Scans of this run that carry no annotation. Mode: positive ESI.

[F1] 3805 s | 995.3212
# m/z (Th)	intensity
978.8836	27
977.9602	40
977.0466	98
952.1320	15
935.7106	90
934.0773	22
919.6584	15
913.7896	37
908.0212	19
907.1443	93
865.6924	20
813.5621	17
715.4775	18
499.5569	23
497.7101	100
474.4434	17
295.2974	15
253.0341	26

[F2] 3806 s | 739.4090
# m/z (Th)	intensity
722.4789	29
721.7943	27
720.5959	7
680.5898	2
679.6035	7
641.6727	19
640.6584	10
619.6817	37
618.6398	9
615.6942	6
614.6702	9
593.7437	6
592.6957	8
442.3214	2
441.0659	3
365.3958	100
347.3828	29
340.0752	23

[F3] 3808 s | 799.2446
# m/z (Th)	intensity
782.6717	3
781.7501	11
780.7874	9
756.5958	4
755.5817	11
740.6752	35
739.6434	100
738.7765	12
711.7547	3
658.7836	5
657.6926	11
643.7221	3
618.7700	3
616.7451	3
615.6926	6
591.6961	4
185.0651	4
184.0056	37

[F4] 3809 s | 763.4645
# m/z (Th)	intensity
746.1759	31
622.6655	12
621.6567	22
508.1236	31
507.1539	25
506.1186	36
505.1077	17
433.1008	14
432.0916	21
431.0897	14
407.4110	100
389.4776	44
321.9397	24
283.9776	26
283.0074	34
282.0711	23
281.0190	17
183.9958	34

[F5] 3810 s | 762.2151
# m/z (Th)	intensity
417.0341	9
361.0255	7
357.0667	8
343.0150	13
342.0181	5
341.0172	6
301.0586	9
299.0610	6
283.0479	17
282.0508	8
281.0508	14
223.0800	6
221.0841	9
185.0766	13
184.0730	100
151.0415	6
149.0446	13
147.0654	6

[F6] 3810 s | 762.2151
# m/z (Th)	intensity
620.6858	100
507.1442	87
506.1526	60
505.1819	88
504.2083	21
433.1202	35
432.1553	29
431.1508	55
430.1529	19
357.0864	16
343.0236	22
301.0393	14
285.0542	21
284.0381	33
283.0327	93
282.0588	51
281.0573	62
184.0277	67

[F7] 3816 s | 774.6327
# m/z (Th)	intensity
756.6884	4
731.5283	4
633.6404	11
619.6179	1
390.2530	2
184.9356	2
183.9723	100

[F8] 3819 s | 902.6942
# m/z (Th)	intensity
885.9155	4
884.8999	10
883.8275	5
858.7359	2
844.6995	4
843.7387	17
842.7048	36
841.9329	4
826.9075	2
820.6786	2
779.6901	2
761.7006	34
719.7223	3
717.8074	4
709.1180	2
592.6301	7
520.4833	4
184.0021	100

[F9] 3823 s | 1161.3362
# m/z (Th)	intensity
1145.0714	38
1144.0797	49
1127.1592	25
1117.1248	26
1113.4326	100
1102.1926	34
1061.0533	26
1057.1360	34
987.4642	35
952.0936	27
838.7484	45
834.7508	28
551.3248	28
430.1880	32
429.0870	56
368.2511	29
355.2117	53
282.2047	31

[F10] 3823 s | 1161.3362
# m/z (Th)	intensity
1144.1198	100
1143.0735	61
1126.3821	29
1118.1791	30
1112.4899	60
1103.0507	24
1102.4010	43
1101.5496	48
1043.8097	22
1021.8088	23
877.6278	24
837.0082	28
639.5330	59
558.4526	22
495.7047	26
430.3314	28
429.3681	22
356.1702	28

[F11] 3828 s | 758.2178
# m/z (Th)	intensity
503.1069	12
429.0878	33
420.3231	11
415.0362	60
395.3513	43
367.3199	57
359.0280	37
355.0693	49
341.0174	63
339.2891	65
299.0612	51
281.0508	100
239.0948	11
225.0427	16
221.0842	45
184.0730	63
149.0447	35
147.0654	19

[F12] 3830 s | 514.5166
# m/z (Th)	intensity
514.5118	90
505.6566	8
497.4570	100
496.4153	54
479.4858	5
473.4548	3
470.3891	6
458.5101	6
456.3087	14
455.4616	6
454.3390	6
441.3145	5
440.3716	6
427.3923	4
426.3334	6
383.2953	7
251.2946	4
190.9891	4

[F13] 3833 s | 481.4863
# m/z (Th)	intensity
427.4359	80
425.7854	100
424.8166	4
280.3445	5
266.3324	4
227.2817	3
205.2540	3
191.2437	4
177.2076	5
135.1751	5

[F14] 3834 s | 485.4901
# m/z (Th)	intensity
467.4225	78
307.8293	40
295.1509	43
259.1828	41
202.1185	36
187.1367	43
187.1113	100
182.9368	38
179.2325	35
135.0799	58
95.0854	90
91.0082	38

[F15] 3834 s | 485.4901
# m/z (Th)	intensity
483.5700	11
468.4142	49
467.4482	100
455.4460	8
449.4962	15
443.4996	9
427.3275	10
425.3452	36
411.4148	24
397.2985	11
359.4141	9
355.1519	9
353.2226	11
313.2323	10
295.2029	12
237.1209	9
205.0451	10
137.1088	8

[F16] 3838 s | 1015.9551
# m/z (Th)	intensity
999.0425	28
997.9164	100
980.8718	10
979.9566	10
973.3690	8
957.7001	16
956.7750	16
955.8482	11
941.8202	11
930.4652	10
874.4377	8
853.7960	9
851.1176	9
734.7811	8
708.6732	25
707.6097	8
706.7221	11
428.4330	16

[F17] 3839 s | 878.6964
# m/z (Th)	intensity
878.7053	54
860.8507	4
859.8935	1
819.6245	10
818.6912	5
817.7417	2
796.6914	4
789.9415	1
737.6633	64
736.7034	6
735.6779	3
695.6274	5
592.5113	4
520.5026	1
184.8525	2
183.9370	100

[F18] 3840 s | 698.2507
# m/z (Th)	intensity
679.6813	2
355.0689	5
341.0190	2
312.2986	3
311.2941	5
299.0611	26
295.1028	9
285.0090	3
281.0507	45
266.9976	2
239.0947	24
225.0425	64
221.0841	100
209.0115	5
207.0320	33
167.0550	4
149.0446	50
147.0654	22

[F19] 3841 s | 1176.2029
# m/z (Th)	intensity
1159.9519	42
1159.0521	67
1120.0652	12
1119.3184	15
1118.0985	20
913.4565	12
846.8059	16
837.8527	11
824.7292	13
649.6395	18
574.6024	13
570.5756	27
569.5493	15
550.4005	52
549.5099	100
548.5099	36
547.4069	31
543.3911	12

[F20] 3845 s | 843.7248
# m/z (Th)	intensity
825.8597	15
825.0817	2
784.7032	2
783.7046	3
719.6883	3
718.7109	2
658.7346	1
184.9401	3
183.9964	100

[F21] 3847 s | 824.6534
# m/z (Th)	intensity
824.6543	10
781.5707	6
766.5786	22
765.5756	100
684.5977	8
683.5936	30
662.6155	7
661.6122	31
642.5852	5
641.5844	29
620.6051	10
619.6016	51
441.2376	2
184.0732	40
164.0083	33
146.9818	66
120.9660	18
97.1008	3

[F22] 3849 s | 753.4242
# m/z (Th)	intensity
736.4236	19
735.7639	11
734.4517	2
710.5798	1
709.6124	2
393.2660	2
392.2869	4
379.3174	100
361.3474	34
339.9659	22
277.2895	1
265.1707	1
263.2111	1

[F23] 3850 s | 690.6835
# m/z (Th)	intensity
673.6848	22
672.7654	44
671.7393	6
655.7152	6
654.5992	5
632.7230	36
631.6720	3
630.5018	10
600.6726	2
579.4559	40
565.4214	100
549.5865	7
496.7055	19
453.2055	16
439.3056	7
406.4328	3
351.3536	3
184.0186	16

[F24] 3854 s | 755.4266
# m/z (Th)	intensity
738.4052	58
737.4295	11
736.4969	6
696.6780	2
695.5491	2
381.3810	58
380.4311	45
379.3293	100
362.3934	19
361.3845	40
342.0772	22
340.9659	9
340.0735	18
279.3395	3
265.3141	3
167.1320	2
166.1702	2
165.1813	2

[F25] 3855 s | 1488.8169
# m/z (Th)	intensity
1471.3987	69
1461.3176	25
1382.6548	89
1317.4017	48
1234.8804	35
1221.3470	40
1190.1660	28
1166.8002	52
1152.6466	40
1010.9476	100
902.4385	29
897.7031	32
873.4980	28
826.4725	30
813.5363	31
778.5786	34
548.4009	38
309.3423	25

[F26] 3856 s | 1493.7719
# m/z (Th)	intensity
1476.2344	19
1434.2327	13
1388.1449	11
1351.7505	10
1226.2941	11
947.7123	13
921.7028	27
919.7996	17
895.5189	15
893.7018	11
891.6486	100
877.7162	11
873.6106	50
870.1086	11
862.6014	11
847.5626	19
720.7896	20
639.6057	11

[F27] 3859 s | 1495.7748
# m/z (Th)	intensity
1478.3312	100
1453.6208	16
1435.8434	30
1363.4443	18
1290.0736	15
1107.2911	19
994.7753	21
984.9141	20
897.6924	34
892.5671	44
873.8706	23
871.5825	17
847.7148	24
649.6456	21
604.7955	18
599.6907	26
591.6995	15
462.4865	17

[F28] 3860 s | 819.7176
# m/z (Th)	intensity
801.8678	12
801.0793	1
760.7481	3
759.8388	2
634.7775	1
185.9788	9
185.0052	28
184.0239	100

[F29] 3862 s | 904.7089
# m/z (Th)	intensity
887.7681	6
886.8326	9
885.8710	4
868.8430	2
845.6650	14
844.6469	28
843.5967	7
822.7644	4
817.8222	2
763.6897	15
721.7193	6
719.7693	2
711.0190	3
592.4534	10
521.5170	2
520.4760	3
185.0312	3
183.9726	100

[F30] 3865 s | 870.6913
# m/z (Th)	intensity
853.8179	1
852.8419	5
851.8454	3
827.5667	11
811.6366	8
810.5295	7
782.8549	1
769.4383	5
729.6761	2
685.7615	3
606.5802	2
588.4764	1
504.4675	1
183.9409	100

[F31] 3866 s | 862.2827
# m/z (Th)	intensity
844.7527	9
843.8941	9
803.7037	20
802.7130	5
775.6244	7
721.7312	8
607.1100	6
533.1608	6
475.4246	9
474.4369	14
459.1537	7
445.1179	5
385.1303	7
371.1280	10
355.0664	8
311.0998	13
237.0203	100
207.0796	8

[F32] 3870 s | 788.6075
# m/z (Th)	intensity
771.6785	1
770.7354	6
769.8181	3
745.6028	2
729.4154	3
728.1879	2
690.6640	2
647.7200	5
646.8693	1
619.7702	1
603.6143	20
524.3801	2
504.4382	2
184.9924	2
184.0045	100

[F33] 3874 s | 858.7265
# m/z (Th)	intensity
841.8546	7
840.7548	35
839.7504	5
816.6528	13
815.5911	100
800.8687	4
799.7164	11
798.7150	8
771.6094	10
735.7229	10
717.7146	16
678.7345	4
673.6218	16
659.7132	7
496.4382	8
474.4260	21
385.3260	5
184.0811	4

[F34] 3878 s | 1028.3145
# m/z (Th)	intensity
313.0967	1
312.0981	2
311.0980	5
299.0601	1
281.0519	1
239.0756	15
238.0794	24
237.0790	100
225.0441	2
223.0640	4
221.0826	1
207.0677	3
163.0603	3
149.0450	2

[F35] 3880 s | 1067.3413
# m/z (Th)	intensity
1050.9263	100
1049.9753	61
1032.9189	18
1012.7763	49
1011.7718	17
1008.9486	20
1008.0141	23
980.1312	24
945.8749	15
879.3717	17
864.7397	15
758.6981	26
635.4861	20
619.5762	19
450.0654	37
390.0691	31
389.1471	25
330.9961	23

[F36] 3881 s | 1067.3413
# m/z (Th)	intensity
1050.0419	89
1049.0312	100
1031.4545	24
1023.8058	22
1011.6993	92
1008.8578	48
1007.7274	71
1006.4985	29
982.1944	20
964.4123	20
938.2830	22
839.7154	23
757.6517	47
731.6785	29
619.6880	24
460.2893	18
459.3534	48
389.1078	22

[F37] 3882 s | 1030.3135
# m/z (Th)	intensity
717.6155	1
546.0120	1
313.0950	3
312.1008	3
311.0988	4
281.0499	2
241.0728	2
240.0768	6
239.0758	42
238.0796	39
237.0792	100
227.0418	1
225.0610	2
223.0625	3
207.0689	3
207.0315	1
163.0606	4
149.0431	2

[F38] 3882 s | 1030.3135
# m/z (Th)	intensity
981.9263	3
981.3189	100
980.6496	21
979.4868	4
759.3674	3
758.3358	2
757.1721	2
685.2401	1
683.3034	1
311.0955	1
239.0520	4
238.0492	4
237.0479	7

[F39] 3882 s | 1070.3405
# m/z (Th)	intensity
1053.0112	89
1052.0146	100
1040.7581	13
1012.1038	14
1010.9412	24
1009.8536	37
985.5945	16
970.0073	14
900.8221	21
896.0457	15
886.9321	13
876.2104	14
605.5795	18
445.1556	33
443.2121	15
371.1890	20
355.2164	33
341.0999	19

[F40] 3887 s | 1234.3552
# m/z (Th)	intensity
1217.8099	42
1200.1252	17
1186.1465	100
1150.5068	17
1031.2903	12
951.7833	11
879.3336	21
800.7209	11
711.8542	12
611.5403	11
600.7274	20
591.5162	15
503.1766	20
446.1839	11
430.2625	19
429.2034	34
355.1046	51
299.7748	11

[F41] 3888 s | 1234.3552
# m/z (Th)	intensity
1217.7966	31
1216.1549	100
1199.0403	38
1190.1071	33
1185.3524	95
1184.5228	28
1176.8164	23
1175.1523	55
1174.1636	60
1147.2731	28
1078.7937	27
881.6982	26
611.6167	30
583.7510	25
503.2054	31
429.1735	77
355.2041	64
341.1973	30

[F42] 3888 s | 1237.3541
# m/z (Th)	intensity
1220.2032	45
1219.2119	78
1206.0260	28
1202.4365	29
1194.0962	20
1188.2087	100
1186.7856	43
1180.2322	23
1176.0865	21
1173.3922	24
1165.1686	33
953.4119	26
837.8955	16
577.3784	18
503.2095	19
429.2515	29
357.1995	18
355.1635	18

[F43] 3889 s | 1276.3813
# m/z (Th)	intensity
1259.9896	93
1259.0648	92
1244.9392	35
1220.1332	39
1218.3188	46
1217.0074	92
1205.3523	53
1192.9075	41
1189.3448	100
1058.7214	36
865.8282	41
838.9507	42
803.0049	37
668.5927	51
629.6160	35
610.3734	38
572.7492	61
311.3613	36

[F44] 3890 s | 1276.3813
# m/z (Th)	intensity
1267.8221	19
1259.2301	70
1258.1846	100
1249.0339	25
1218.3649	21
1216.1620	30
1188.0826	33
1183.9414	24
1135.0360	27
1114.2465	55
1104.9146	25
1091.8097	20
965.7971	18
960.4136	27
852.9030	33
850.8500	29
750.6956	24
693.6083	19

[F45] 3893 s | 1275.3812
# m/z (Th)	intensity
1266.6458	18
1259.4231	19
1257.9340	100
1257.1725	52
1221.2297	15
1216.0667	35
1187.2502	25
1162.2372	15
1044.2247	17
1015.0690	23
983.3766	21
970.6909	16
867.8323	16
846.7410	26
800.6899	28
671.6940	15
670.4865	20
637.7924	14

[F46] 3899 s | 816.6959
# m/z (Th)	intensity
799.6617	2
798.7608	13
757.7120	2
757.0979	1
718.5840	1
692.6571	2
676.5706	1
675.6970	100
631.6384	7
184.9798	7
183.9824	63

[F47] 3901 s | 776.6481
# m/z (Th)	intensity
759.7178	2
758.7281	5
757.9555	2
733.5889	3
732.5499	1
716.7966	1
652.6721	3
635.7358	4
591.5955	16
577.5392	7
538.4791	2
392.3057	11
390.3468	4
387.2659	1
385.2859	4
184.9873	3
183.9990	100

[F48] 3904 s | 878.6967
# m/z (Th)	intensity
861.8071	1
860.7823	4
859.9443	1
835.7129	2
834.8599	2
829.2604	1
819.6652	36
818.6851	43
817.7699	4
796.6365	2
755.7037	2
737.7059	49
736.9233	3
695.7241	3
694.7092	2
592.5380	2
184.9019	1
183.9720	100

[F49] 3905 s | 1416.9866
# m/z (Th)	intensity
1401.9573	18
1401.2172	27
1164.8370	17
898.5854	34
897.6409	24
872.5939	100
871.6057	83
869.5300	20
854.5792	57
853.4637	38
845.5505	17
844.4884	62
843.5012	74
827.5175	17
826.4946	41
825.4865	34
818.5833	17
799.1851	27

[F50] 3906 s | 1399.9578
# m/z (Th)	intensity
1390.7686	34
1382.3839	100
1381.2928	49
1364.6035	41
1342.0981	32
1278.2294	24
1257.6045	24
879.5432	40
878.6438	36
852.5739	64
851.5817	39
850.5626	25
824.5016	53
823.6388	65
807.5990	31
696.1421	27
575.6586	38
548.7036	27

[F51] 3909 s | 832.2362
# m/z (Th)	intensity
429.0881	7
415.0364	24
400.9841	13
359.0282	15
355.0695	100
344.9761	6
341.0175	26
326.9654	7
299.0612	27
285.0094	15
281.0509	50
266.9987	12
239.0948	12
225.0426	13
221.0842	47
207.0322	7
149.0448	26
147.0655	12

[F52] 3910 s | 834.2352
# m/z (Th)	intensity
417.0343	18
415.0363	20
357.0672	71
356.0702	50
355.0693	100
343.0155	19
341.0176	28
299.0612	34
285.0094	17
283.0481	25
282.0512	21
281.0509	59
239.0950	17
225.0425	18
222.0850	17
221.0842	68
149.0447	41
147.0654	19

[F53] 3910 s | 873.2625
# m/z (Th)	intensity
856.7739	16
855.8500	57
854.9703	58
829.5936	23
815.7878	18
814.7910	44
813.7648	100
813.1118	20
771.7538	20
750.5825	14
688.7927	30
687.8522	37
687.1691	13
661.7697	14
599.5491	46
186.0918	14
185.1667	19
184.0295	82

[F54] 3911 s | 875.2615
# m/z (Th)	intensity
857.9219	7
856.8956	7
832.6622	5
831.6700	9
819.8112	4
817.6366	3
816.7524	37
815.7189	100
752.6899	4
751.7274	3
734.8099	3
733.7592	6
691.6937	3
690.8347	12
689.8401	26
601.5958	25
600.5604	7
599.5862	3

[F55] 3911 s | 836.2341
# m/z (Th)	intensity
357.0675	76
356.0700	38
355.0691	41
343.0150	39
301.0585	45
299.0613	38
287.0066	44
285.0091	45
283.0479	72
282.0513	40
281.0508	72
268.9958	38
266.9988	33
223.0805	50
222.0845	40
221.0842	90
149.0446	100
147.0655	44

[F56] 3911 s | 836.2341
# m/z (Th)	intensity
819.0809	10
793.6915	11
792.6694	25
507.1652	10
506.1810	10
505.1351	16
432.1094	7
431.1079	13
359.0985	33
358.0941	42
357.0952	100
356.1076	52
355.1047	51
283.0408	21
282.0761	15
281.0355	18
268.9928	8
266.9587	9

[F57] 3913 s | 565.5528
# m/z (Th)	intensity
547.5551	13
379.4647	10
309.2574	100
297.2469	50
291.2772	46
281.2435	22
257.1869	10
253.2464	47
239.1592	20
211.1606	9
197.0844	20
183.1211	28
169.0811	33
155.0524	27
141.0434	22
127.0338	18
123.0415	8
112.9948	14

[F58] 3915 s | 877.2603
# m/z (Th)	intensity
818.6055	11
817.6078	19
694.6213	4
693.6122	13
672.6333	5
671.6364	8
528.4402	2
335.1721	2
249.8006	3
197.8493	2
185.0771	5
184.0730	100
164.0092	2
154.9660	2
149.0419	2
146.9818	26
124.9998	4
97.1005	3

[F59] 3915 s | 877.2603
# m/z (Th)	intensity
859.8851	3
859.0287	3
834.8325	2
833.9387	4
818.7184	54
817.6923	100
754.7442	2
753.7430	2
736.7025	2
735.7517	4
694.7382	2
693.7401	3
691.6121	1
671.7579	1
603.7800	2
602.6000	3
601.6451	1
184.0205	5

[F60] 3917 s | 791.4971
# m/z (Th)	intensity
774.5811	11
773.8641	10
772.6650	5
731.6752	5
693.7010	7
671.7278	3
667.7257	10
650.6977	13
649.7128	21
648.7488	5
645.7871	8
606.6412	100
605.7032	18
435.4633	84
417.4845	41
321.9461	19
184.9927	3
184.0099	20

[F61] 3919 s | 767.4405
# m/z (Th)	intensity
750.4519	30
749.6802	27
723.5041	9
708.6262	41
707.5212	46
669.5693	35
668.6252	13
647.6819	35
646.6678	17
643.6942	9
642.6107	15
626.5664	23
625.5469	9
620.7314	22
393.3422	100
375.3646	41
339.9194	21
184.0280	12

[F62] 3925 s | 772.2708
# m/z (Th)	intensity
355.0702	3
341.0170	1
299.0613	12
295.1029	3
285.0093	2
281.0510	22
266.9993	2
239.0949	11
225.0427	29
221.0843	50
209.0115	3
207.0322	15
184.0731	100
167.0555	2
149.0448	22
147.0655	11
124.9997	6

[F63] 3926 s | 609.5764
# m/z (Th)	intensity
609.5696	3
591.6263	39
590.6226	38
341.3603	12
340.3572	30
296.3309	1
287.3137	6
286.3102	17
269.3028	30
268.2997	100
123.1168	1
111.1166	2
109.1010	2
97.1009	4
95.0852	3

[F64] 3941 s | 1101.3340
# m/z (Th)	intensity
355.0697	1
313.0950	1
312.0992	2
311.0974	6
281.0501	2
239.0755	13
238.0795	22
237.0790	100
225.0427	2
223.0637	5
221.0838	2
208.0681	1
207.0685	4
207.0318	2
163.0603	5
149.0449	2

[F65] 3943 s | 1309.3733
# m/z (Th)	intensity
1293.2809	14
1291.8867	19
1275.3354	33
1261.3385	100
1260.6445	13
1259.9810	19
1222.9248	17
1196.0597	11
1082.8191	10
1023.3544	11
1020.0291	11
593.5114	12
503.8383	10
431.1832	14
430.0963	17
429.0908	15
355.1200	40
281.0497	20

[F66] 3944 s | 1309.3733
# m/z (Th)	intensity
1292.2469	28
1291.2152	100
1284.3405	16
1274.5157	37
1260.3792	100
1259.0627	62
1250.1633	28
1223.9786	20
1221.1744	21
1181.4739	21
1126.6569	30
577.0873	24
504.2914	29
430.1907	48
429.2828	66
356.1138	30
355.1330	44
281.1161	32

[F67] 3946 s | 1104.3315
# m/z (Th)	intensity
313.0943	3
312.0990	4
311.0983	5
281.0520	2
241.0716	2
240.0769	6
239.0755	37
238.0795	38
237.0790	100
225.0426	2
224.0631	2
223.0634	6
221.0836	2
208.0676	2
207.0685	4
164.0600	2
163.0602	5
149.0458	2

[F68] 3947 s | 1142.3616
# m/z (Th)	intensity
1126.1553	32
1125.2339	100
1107.1732	34
1100.4121	54
1084.0250	55
1069.9659	37
1067.0293	19
1063.8416	21
957.1384	25
953.9191	24
858.7969	29
830.3182	23
814.7554	23
813.9722	22
611.6071	21
609.6149	31
501.6005	25
498.6102	28

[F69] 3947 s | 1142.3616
# m/z (Th)	intensity
1125.0986	100
1124.0895	80
1112.1271	42
1107.0913	21
1106.0798	18
1082.2759	30
1080.6766	21
1060.7014	25
1054.2814	15
983.9653	29
864.7564	16
860.6237	16
710.2708	20
581.5533	18
536.3621	22
505.5496	16
499.2893	19
490.4564	21

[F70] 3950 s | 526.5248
# m/z (Th)	intensity
508.5715	33
507.5681	52
353.3990	2
302.3318	2
301.3290	11
300.3266	6
298.3375	21
297.3340	100
296.3309	61
283.3195	3
282.3170	2
273.2975	8
272.2944	10
270.3063	19
269.3029	95
268.2997	70
255.2873	3
212.2371	2

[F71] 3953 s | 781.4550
# m/z (Th)	intensity
764.5368	16
763.7884	7
762.2977	2
737.6520	1
722.6694	1
721.5820	2
657.7664	1
656.7571	2
424.4796	1
407.4120	100
406.3929	4
392.2647	2
389.4223	43
388.7835	2
339.9964	18
319.2906	1
305.2135	2
195.2455	1

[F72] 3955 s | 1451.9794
# m/z (Th)	intensity
878.5688	12
877.5603	35
876.5632	100
875.5776	76
851.5432	23
850.5529	88
849.6072	73
848.6553	14
847.5688	9
832.5411	4
603.6488	11
602.6412	30
601.6313	28
577.6101	6
576.6202	31
575.6342	27
574.6451	4
573.6266	4

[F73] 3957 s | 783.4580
# m/z (Th)	intensity
766.6404	31
765.9648	24
764.2657	5
739.8339	1
724.6951	19
723.6617	21
658.8687	2
642.7927	1
600.6963	5
599.6328	4
407.4543	100
405.7343	2
389.4598	40
342.0297	15
341.1049	8
340.1659	14
307.2625	2
196.2118	2

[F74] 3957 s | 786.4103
# m/z (Th)	intensity
786.4138	15
448.3548	1
423.3794	1
395.3511	16
392.2914	3
367.3195	2
339.2888	8
313.2744	1
184.0730	100
124.9996	3

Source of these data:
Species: Homo sapiens
Acquired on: LTQ Orbitrap Velos
Sample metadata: material: Calu-3 2B4 cells; method: lipidomics, positive mode; treatment: MERS-CoV delta35 mutant infection; time: 3 hours
Data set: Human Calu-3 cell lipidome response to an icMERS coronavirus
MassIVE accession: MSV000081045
